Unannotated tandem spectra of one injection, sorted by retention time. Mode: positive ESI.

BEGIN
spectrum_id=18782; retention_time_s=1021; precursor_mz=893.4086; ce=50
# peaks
- 417.9863;40
- 528.2748;34
- 553.3157;68
- 554.2785;48
- 654.3603;94
- 742.3991;45
- 767.4498;100
- 866.5112;49
END

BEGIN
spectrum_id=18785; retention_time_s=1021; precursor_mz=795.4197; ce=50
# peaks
- 84.0807;53
- 100.0702;46
- 110.0714;100
- 120.0801;61
- 129.1028;47
- 196.0697;45
END

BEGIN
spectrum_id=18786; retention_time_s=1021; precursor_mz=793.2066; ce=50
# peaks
- 94.0922;94
- 110.0716;100
- 137.9592;69
- 157.8217;66
- 301.7392;78
- 762.9932;78
END

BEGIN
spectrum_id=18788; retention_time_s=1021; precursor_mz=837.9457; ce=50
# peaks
- 110.0711;100
- 120.0807;80
- 129.1021;51
- 138.8308;38
- 427.2085;41
- 556.9997;46
- 801.8619;37
END

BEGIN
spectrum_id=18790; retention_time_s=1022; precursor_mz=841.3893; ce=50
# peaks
- 412.2213;17
- 445.2094;18
- 466.2766;22
- 467.1879;41
- 524.2434;24
- 538.2278;24
- 546.2560;19
- 553.3119;50
- 554.2915;18
- 637.3319;37
- 654.3587;100
- 655.3624;40
- 656.3707;23
- 693.3871;19
- 749.4366;27
- 767.4448;88
- 768.4457;44
- 772.4241;25
- 772.9260;24
- 775.4300;17
- 813.4226;22
- 820.4901;32
END

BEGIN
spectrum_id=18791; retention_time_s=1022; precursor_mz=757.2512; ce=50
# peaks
- 467.1843;54
- 524.2494;46
- 553.3099;44
- 628.3243;39
- 636.8473;45
- 654.3595;100
- 655.3647;41
- 684.3912;36
- 693.9075;41
- 720.2735;46
- 749.4352;47
END

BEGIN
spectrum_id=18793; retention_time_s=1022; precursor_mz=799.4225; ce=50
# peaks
- 553.3095;82
- 593.3459;58
- 654.3594;100
- 665.7656;50
- 693.3917;55
- 693.8917;46
- 767.4415;49
- 772.4338;55
END

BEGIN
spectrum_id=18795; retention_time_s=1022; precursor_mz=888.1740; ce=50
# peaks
- 405.6295;100
END

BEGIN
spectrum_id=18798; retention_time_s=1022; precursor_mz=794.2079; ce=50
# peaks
- 84.0806;87
- 86.0966;76
- 109.0516;45
- 110.0713;100
- 120.0492;40
- 120.0814;44
- 129.1032;58
END

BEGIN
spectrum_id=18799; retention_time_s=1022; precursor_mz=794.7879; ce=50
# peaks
- 110.0714;100
- 178.5418;29
- 219.2424;29
- 228.4310;47
- 304.5460;27
END

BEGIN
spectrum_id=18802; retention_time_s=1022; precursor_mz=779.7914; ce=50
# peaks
- 890.4946;79
- 1605.1385;100
END

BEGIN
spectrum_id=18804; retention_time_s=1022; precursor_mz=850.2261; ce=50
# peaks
- 691.7292;100
- 838.3555;92
END

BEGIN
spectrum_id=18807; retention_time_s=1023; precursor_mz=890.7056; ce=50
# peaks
- 445.2096;20
- 467.1903;28
- 476.2628;21
- 524.2441;22
- 553.3085;47
- 554.2886;19
- 637.3298;29
- 654.3563;98
- 655.3632;29
- 656.3668;21
- 693.3848;20
- 726.3882;21
- 749.4395;35
- 767.4398;100
- 768.4410;31
- 772.4260;32
- 772.9263;25
- 795.4118;21
- 813.4231;25
- 820.4907;28
- 866.5007;48
- 867.5056;23
END

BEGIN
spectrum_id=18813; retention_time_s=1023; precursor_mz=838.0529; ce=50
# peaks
- 110.0714;100
- 129.1024;51
- 192.2479;35
- 483.8910;40
END

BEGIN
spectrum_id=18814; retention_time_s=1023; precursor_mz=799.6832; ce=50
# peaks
- 425.2182;56
- 453.2071;57
- 524.2411;67
- 654.3611;100
- 795.3027;81
- 795.7991;62
END

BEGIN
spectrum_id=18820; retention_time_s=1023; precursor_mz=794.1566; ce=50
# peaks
- 86.2644;61
- 101.6245;58
- 110.0485;63
- 110.0719;100
- 115.9800;56
- 128.7870;68
- 167.6091;64
END

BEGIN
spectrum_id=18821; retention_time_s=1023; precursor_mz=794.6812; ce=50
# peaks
- 84.0809;63
- 87.4374;53
- 90.6857;43
- 94.2142;50
- 110.0713;100
- 147.4143;55
- 161.4927;57
- 186.4336;53
- 213.4445;48
- 228.4282;75
- 377.1906;47
END

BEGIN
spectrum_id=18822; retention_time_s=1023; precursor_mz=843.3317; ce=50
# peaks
- 737.4309;79
- 767.4385;100
- 792.6168;61
- 806.4075;68
END

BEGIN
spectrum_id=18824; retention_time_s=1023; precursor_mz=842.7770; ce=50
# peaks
- 436.2375;58
- 467.1913;90
- 654.3569;89
- 693.3912;60
- 727.4175;69
- 767.4411;100
- 822.4374;64
END

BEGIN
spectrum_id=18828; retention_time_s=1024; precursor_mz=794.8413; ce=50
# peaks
- 467.1352;81
- 561.4833;100
END

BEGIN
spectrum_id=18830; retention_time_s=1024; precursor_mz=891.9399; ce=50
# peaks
- 445.2192;40
- 467.2830;41
- 554.2808;44
- 654.3594;100
- 707.3814;50
- 767.4347;99
- 820.5010;42
END

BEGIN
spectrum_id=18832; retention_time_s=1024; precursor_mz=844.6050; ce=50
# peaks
- 654.3597;70
- 767.4493;100
- 842.1186;87
END

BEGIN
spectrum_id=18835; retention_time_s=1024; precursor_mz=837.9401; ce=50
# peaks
- 110.0714;100
- 120.0808;44
- 129.1025;60
- 556.4669;39
- 690.9274;35
- 792.5442;38
END

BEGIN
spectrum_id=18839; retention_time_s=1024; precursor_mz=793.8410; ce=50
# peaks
- 94.2103;61
- 110.0715;100
- 228.4315;73
- 387.0515;48
- 432.3340;48
- 500.6298;60
END

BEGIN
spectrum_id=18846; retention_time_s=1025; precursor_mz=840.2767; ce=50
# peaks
- 953.4847;77
- 1208.2532;88
- 1470.3441;100
END

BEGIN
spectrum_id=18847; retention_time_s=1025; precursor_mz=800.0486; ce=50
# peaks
- 484.2816;69
- 497.0258;69
- 561.5895;65
- 654.3645;100
- 730.2638;69
- 767.4495;83
END

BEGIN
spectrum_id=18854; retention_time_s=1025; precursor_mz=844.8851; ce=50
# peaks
- 403.1986;77
- 484.1969;86
- 542.2873;79
- 642.3785;70
- 767.4447;100
- 772.4317;90
- 815.8127;99
END

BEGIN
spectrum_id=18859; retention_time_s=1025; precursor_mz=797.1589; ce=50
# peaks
- 400.1630;25
- 453.2110;19
- 466.2758;19
- 467.1878;30
- 497.2131;19
- 524.2443;29
- 538.2255;38
- 553.3118;52
- 621.3500;28
- 636.8463;27
- 637.3273;27
- 654.3589;100
- 655.3615;32
- 656.3676;34
- 693.3795;35
- 749.4410;22
- 750.4410;27
- 767.4455;95
- 768.4482;52
- 772.4214;30
- 772.9279;28
END

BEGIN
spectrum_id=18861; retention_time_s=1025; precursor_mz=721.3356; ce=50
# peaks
- 467.1903;92
- 689.8648;58
- 721.3411;100
END

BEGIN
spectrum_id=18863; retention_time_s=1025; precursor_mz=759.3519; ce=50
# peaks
- 544.9402;100
- 753.7689;95
END

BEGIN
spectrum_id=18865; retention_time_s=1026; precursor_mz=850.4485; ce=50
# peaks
- 1178.6854;81
- 1361.8781;100
END

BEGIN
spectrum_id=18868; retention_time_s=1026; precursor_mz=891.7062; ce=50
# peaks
- 527.7997;59
- 654.3663;59
- 655.3589;63
- 767.4437;100
- 768.4359;56
- 860.7922;55
- 866.4996;67
END

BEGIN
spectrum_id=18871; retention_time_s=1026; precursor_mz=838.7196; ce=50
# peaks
- 88.0586;11
- 110.0711;100
- 120.0810;47
- 129.1022;34
END

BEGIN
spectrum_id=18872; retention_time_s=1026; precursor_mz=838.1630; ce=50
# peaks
- 106.0496;42
- 110.0715;100
- 120.0813;64
- 591.8801;38
END

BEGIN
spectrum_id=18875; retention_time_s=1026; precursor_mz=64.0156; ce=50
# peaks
- 42.6242;100
END

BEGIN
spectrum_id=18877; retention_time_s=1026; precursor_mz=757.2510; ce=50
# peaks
- 400.1645;27
- 436.2346;26
- 466.2743;40
- 524.2464;29
- 538.2244;43
- 553.3156;44
- 554.2812;37
- 601.3256;27
- 620.8472;31
- 636.8381;27
- 637.3278;32
- 654.3588;100
- 724.3900;30
- 750.4463;31
- 751.4008;32
END

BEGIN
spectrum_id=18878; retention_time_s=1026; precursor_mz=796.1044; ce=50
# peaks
- 539.7988;100
- 716.9307;82
END

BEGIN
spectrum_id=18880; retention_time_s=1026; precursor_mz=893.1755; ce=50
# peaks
- 479.1679;34
- 524.2452;32
- 654.3594;100
- 763.4054;37
- 767.4421;93
- 768.4468;42
- 772.4169;48
- 851.8035;40
END

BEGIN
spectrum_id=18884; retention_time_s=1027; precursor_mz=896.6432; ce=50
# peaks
- 1098.5186;82
- 2602.9570;93
- 2749.3020;95
- 3064.3374;100
END

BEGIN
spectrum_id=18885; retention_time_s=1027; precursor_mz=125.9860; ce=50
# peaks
- 84.9593;80
- 96.1031;53
- 108.0443;100
END

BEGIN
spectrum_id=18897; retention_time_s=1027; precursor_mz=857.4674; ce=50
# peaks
- 556.1610;63
- 789.9831;100
END

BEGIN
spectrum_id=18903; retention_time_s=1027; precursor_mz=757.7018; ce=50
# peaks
- 432.2378;51
- 524.2442;50
- 528.2584;44
- 538.2216;52
- 553.3115;76
- 593.3361;38
- 630.3500;50
- 637.3395;100
- 654.3530;81
END

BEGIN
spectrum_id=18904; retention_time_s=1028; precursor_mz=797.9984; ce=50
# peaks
- 431.8885;83
- 515.3116;75
- 654.3448;100
END

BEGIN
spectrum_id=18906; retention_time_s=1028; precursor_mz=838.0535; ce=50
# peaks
- 110.0709;100
- 115.9995;40
- 120.0806;43
- 129.1031;52
- 174.9054;32
- 285.2410;35
- 648.8770;42
END

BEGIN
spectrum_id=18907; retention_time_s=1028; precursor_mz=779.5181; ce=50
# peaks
- 777.5128;100
END

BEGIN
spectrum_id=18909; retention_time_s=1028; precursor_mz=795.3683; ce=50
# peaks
- 84.0807;96
- 86.0963;54
- 110.0715;100
- 118.8760;56
- 206.1895;52
- 534.3009;54
END

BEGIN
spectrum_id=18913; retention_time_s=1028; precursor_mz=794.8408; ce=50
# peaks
- 86.3452;61
- 110.0714;100
- 128.4642;57
- 140.3117;66
- 246.3691;67
- 275.3543;66
END

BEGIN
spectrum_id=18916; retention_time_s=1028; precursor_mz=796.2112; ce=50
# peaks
- 796.8436;92
- 1434.0160;100
END

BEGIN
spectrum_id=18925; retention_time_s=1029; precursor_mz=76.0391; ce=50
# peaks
- 44.6699;80
- 52.2859;69
- 55.1927;73
- 64.2436;64
- 76.0394;100
END

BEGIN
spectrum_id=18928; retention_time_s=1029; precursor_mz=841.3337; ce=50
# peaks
- 400.1637;27
- 467.1889;35
- 524.2443;24
- 538.2211;22
- 546.2535;22
- 553.3098;48
- 637.3282;34
- 654.3586;96
- 655.3614;32
- 656.3652;29
- 749.4455;37
- 767.4387;100
- 768.4431;33
- 772.4229;49
- 772.9260;32
- 775.4374;21
- 791.4243;23
- 807.4159;26
- 813.4326;29
- 820.4837;36
- 831.1340;21
- 831.4571;21
END

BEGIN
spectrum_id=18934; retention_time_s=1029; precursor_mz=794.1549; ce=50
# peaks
- 101.7112;65
- 110.0710;100
- 711.9516;74
END

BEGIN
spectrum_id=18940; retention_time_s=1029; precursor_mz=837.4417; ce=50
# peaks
- 101.1502;18
- 103.4065;18
- 110.0709;100
- 129.1026;33
END

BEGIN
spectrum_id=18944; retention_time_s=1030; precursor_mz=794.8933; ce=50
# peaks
- 84.0806;84
- 110.0713;100
- 162.5000;55
END

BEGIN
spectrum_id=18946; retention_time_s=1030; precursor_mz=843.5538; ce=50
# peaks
- 500.0502;44
- 593.3364;46
- 654.3598;97
- 655.3585;61
- 759.9184;45
- 767.4419;100
- 773.4274;68
END

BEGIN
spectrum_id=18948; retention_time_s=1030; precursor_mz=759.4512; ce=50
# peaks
- 654.3608;100
END

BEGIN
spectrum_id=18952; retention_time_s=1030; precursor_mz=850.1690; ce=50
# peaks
- 767.4407;100
END

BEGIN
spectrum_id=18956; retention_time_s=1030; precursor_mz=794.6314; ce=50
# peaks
- 84.0441;37
- 84.0809;93
- 86.0965;57
- 110.0712;100
- 120.0811;35
- 337.8013;39
- 599.9850;29
- 759.1919;38
END

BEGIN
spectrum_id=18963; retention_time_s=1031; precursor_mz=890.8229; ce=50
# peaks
- 441.1920;18
- 445.2102;18
- 467.1893;24
- 497.2169;21
- 524.2506;23
- 538.2209;18
- 553.3115;36
- 554.2980;18
- 637.3358;24
- 654.3570;84
- 655.3611;30
- 693.3838;18
- 749.4424;23
- 750.4332;17
- 767.4413;100
- 768.4457;41
- 772.4262;28
- 772.9263;23
- 820.4843;21
- 821.4778;21
- 866.5081;36
- 867.5055;22
END

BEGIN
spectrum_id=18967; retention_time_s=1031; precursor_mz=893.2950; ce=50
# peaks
- 413.7827;39
- 631.6727;46
- 637.3110;39
- 654.3552;100
- 670.3469;38
- 749.4472;67
- 767.4548;59
- 768.4346;43
END

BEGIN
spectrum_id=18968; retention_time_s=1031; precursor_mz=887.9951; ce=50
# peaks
- 887.4487;100
- 964.7954;89
- 1719.8016;84
- 3859.1985;91
END

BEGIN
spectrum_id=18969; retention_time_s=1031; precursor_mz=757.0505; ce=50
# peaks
- 524.2428;42
- 538.2252;59
- 553.3170;90
- 554.2801;40
- 592.3176;55
- 652.6839;45
- 654.3624;100
- 655.3564;47
- 675.7064;48
END

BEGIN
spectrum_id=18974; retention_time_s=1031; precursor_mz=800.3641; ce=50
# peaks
- 442.2863;76
- 451.7965;77
- 454.8406;89
- 473.3076;76
- 482.7636;78
- 515.0949;95
- 547.0314;78
- 603.2756;72
- 606.4969;99
- 651.6976;78
- 673.1555;87
- 688.0981;85
- 700.3344;72
- 700.5132;87
- 728.8928;100
- 729.0532;97
- 741.5099;85
- 751.9366;93
- 787.0967;94
END

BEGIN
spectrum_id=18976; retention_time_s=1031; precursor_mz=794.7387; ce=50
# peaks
- 84.0807;81
- 86.0965;61
- 106.1450;60
- 110.0715;100
- 297.6771;57
- 570.1493;61
END

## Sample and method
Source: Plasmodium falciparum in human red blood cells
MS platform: Thermo Orbitrap Exploris 240
Treatment: vehicle (DMSO)
Health: infected
Strain: PfD7-GFP
Time: 8 h
Material: red blood cells
Sample: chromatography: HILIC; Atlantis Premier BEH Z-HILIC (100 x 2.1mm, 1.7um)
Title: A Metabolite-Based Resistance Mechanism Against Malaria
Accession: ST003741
